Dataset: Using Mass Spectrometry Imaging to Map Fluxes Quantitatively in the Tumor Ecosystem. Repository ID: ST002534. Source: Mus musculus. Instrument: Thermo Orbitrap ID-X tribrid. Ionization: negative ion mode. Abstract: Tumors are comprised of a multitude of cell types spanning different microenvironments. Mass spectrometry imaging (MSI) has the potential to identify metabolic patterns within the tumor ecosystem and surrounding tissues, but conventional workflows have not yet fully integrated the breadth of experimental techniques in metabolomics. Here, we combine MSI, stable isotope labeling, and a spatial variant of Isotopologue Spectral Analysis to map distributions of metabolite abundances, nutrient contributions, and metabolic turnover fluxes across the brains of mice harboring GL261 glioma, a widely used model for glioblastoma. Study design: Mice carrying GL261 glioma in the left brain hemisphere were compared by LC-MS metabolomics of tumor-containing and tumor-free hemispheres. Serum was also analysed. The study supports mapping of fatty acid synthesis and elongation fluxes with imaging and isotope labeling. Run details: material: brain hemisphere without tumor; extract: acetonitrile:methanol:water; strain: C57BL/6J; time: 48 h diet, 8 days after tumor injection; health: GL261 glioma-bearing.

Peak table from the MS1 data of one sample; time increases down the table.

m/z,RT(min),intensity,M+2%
86.975,14.70,1.6e4,-
148.040,14.70,3.1e3,-
124.040,14.70,3.0e3,-
94.001,14.70,2.4e3,-
97.041,14.70,2.0e3,-
116.035,14.70,1.9e3,-
94.980,14.73,2.8e4,-
98.025,14.73,5.7e3,-
350.914,14.73,5.4e3,-
234.932,14.73,2.6e3,-
100.040,14.73,2.0e3,-
94.993,14.76,3.1e4,-
194.906,14.76,9.8e3,-
87.009,14.76,6.0e3,-
93.019,14.76,5.3e3,-
75.962,14.76,3.8e3,-
109.041,14.76,1.6e3,-
171.103,14.76,1.6e3,-
120.972,14.80,3.1e3,-
96.960,14.80,2.9e3,-
117.019,14.80,1.9e3,-
82.030,14.83,2.1e3,-
95.980,14.86,7.2e3,-
93.000,14.86,6.2e3,-
173.496,14.86,5.0e3,-
75.962,14.86,4.0e3,-
160.949,14.86,2.4e3,-
127.015,14.86,1.6e3,-
88.040,14.90,6.9e3,-
83.025,14.90,6.5e3,-
144.975,14.90,6.5e3,-
176.961,14.90,6.3e3,-
154.960,14.90,3.2e3,-
74.025,14.90,2.7e3,-
97.041,14.90,2.5e3,-
162.982,14.90,2.1e3,-
133.014,14.93,6.2e3,-
134.047,14.93,5.6e3,-
394.872,14.93,2.9e3,-
117.019,14.93,2.1e3,-
172.970,14.93,2.1e3,-
129.056,14.93,1.8e3,-
560.840,14.93,1.8e3,-
746.812,14.93,1.6e3,-
109.041,14.93,1.6e3,-
166.054,14.96,7.2e3,-
194.906,14.96,6.9e3,-
157.123,14.96,5.4e3,-
91.040,14.96,4.7e3,-
85.030,14.96,4.6e3,-
90.028,14.96,3.3e3,-
200.953,14.96,1.8e3,-
199.170,14.96,1.8e3,-
98.025,14.99,5.1e3,-
96.009,14.99,2.3e3,-
216.922,14.99,1.8e3,-
114.936,14.99,1.5e3,-
125.900,15.03,4.6e3,-
121.041,15.03,3.5e3,-
115.040,15.03,2.2e3,-
111.020,15.03,2.2e3,-
125.024,15.03,1.5e3,-
130.087,15.06,3.3e3,-
148.040,15.06,3.0e3,-
350.911,15.06,2.2e3,-
105.044,15.06,1.9e3,-
412.848,15.06,1.6e3,-
123.902,15.09,1.2e4,-
166.054,15.09,7.3e3,-
87.009,15.09,6.7e3,-
133.014,15.09,5.9e3,-
107.934,15.09,5.5e3,-
94.990,15.09,4.7e3,-
102.056,15.09,3.9e3,-
75.009,15.09,3.9e3,-
121.029,15.09,3.7e3,-
142.051,15.09,2.1e3,-
191.020,15.13,1.4e4,-
176.961,15.13,6.1e3,-
75.962,15.13,4.0e3,-
93.009,15.13,2.9e3,-
100.040,15.13,2.3e3,-
82.030,15.13,2.0e3,-
114.936,15.13,1.9e3,-
179.056,15.13,1.8e3,-
87.003,15.13,1.6e3,-
160.949,15.16,2.6e3,-
94.001,15.16,2.1e3,-
95.980,15.19,7.0e3,-
91.040,15.23,4.9e3,-
157.123,15.23,4.3e3,-
88.988,15.23,2.7e3,-
117.019,15.23,2.0e3,-
582.823,15.23,1.5e3,-
88.040,15.26,6.7e3,-
109.041,15.26,1.6e3,-
191.020,15.29,1.5e4,-
194.906,15.29,8.2e3,-
85.029,15.29,4.2e3,-
120.972,15.29,2.6e3,-
96.009,15.29,2.1e3,-
234.918,15.29,1.7e3,-
127.015,15.29,1.7e3,-
101.061,15.29,1.6e3,-
131.035,15.29,1.5e3,-
176.961,15.32,5.4e3,-
74.025,15.32,2.6e3,-
351.924,15.32,2.4e3,-
94.993,15.36,2.4e4,-
107.934,15.36,4.5e3,-
75.962,15.36,3.7e3,-
90.028,15.36,3.1e3,-
87.045,15.39,2.0e3,-
162.982,15.39,2.0e3,-
234.920,15.42,7.0e3,-
350.912,15.42,4.1e3,-
216.922,15.42,2.4e3,-
117.019,15.42,1.8e3,-
659.814,15.42,1.5e3,-
274.882,15.46,1.1e4,-
95.980,15.46,6.4e3,-
99.926,15.46,5.1e3,-
93.009,15.46,2.5e3,-
272.883,15.46,2.5e3,-
87.003,15.46,2.5e3,-
88.040,15.49,5.9e3,-
116.959,15.49,2.6e3,-
272.925,15.52,1.5e3,-
157.123,15.55,5.0e3,-
158.950,15.55,4.4e3,-
196.935,15.55,4.4e3,-
94.990,15.55,4.3e3,-
80.965,15.55,3.1e3,-
120.972,15.55,2.3e3,-
196.867,15.55,1.4e3,-
175.960,15.59,5.4e3,-
121.041,15.59,4.0e3,-
216.922,15.59,1.7e3,-
172.958,15.62,3.1e3,-
154.947,15.62,2.4e3,-
352.925,15.62,2.2e3,-
548.867,15.65,1.4e4,-
526.885,15.65,1.2e4,-
166.054,15.65,7.1e3,-
87.009,15.65,5.9e3,-
116.927,15.65,5.2e3,-
350.914,15.65,4.8e3,-
117.929,15.65,3.2e3,-
245.879,15.65,2.0e3,-
176.961,15.69,6.6e3,-
91.040,15.69,4.9e3,-
114.936,15.69,2.8e3,-
96.960,15.72,5.2e3,-
85.030,15.72,4.1e3,-
179.056,15.72,2.5e3,-
95.980,15.75,7.4e3,-
127.897,15.75,2.7e3,-
196.867,15.75,2.3e3,-
194.869,15.75,1.6e3,-
350.914,15.85,5.2e3,-
125.900,15.85,5.0e3,-
92.025,15.85,4.5e3,-
88.988,15.85,3.4e3,-
372.891,15.85,2.3e3,-
98.025,15.88,5.6e3,-
99.020,15.88,3.8e3,-
172.958,15.92,5.3e3,-
90.028,15.92,3.8e3,-
87.003,15.92,3.7e3,-
170.997,15.92,2.0e3,-
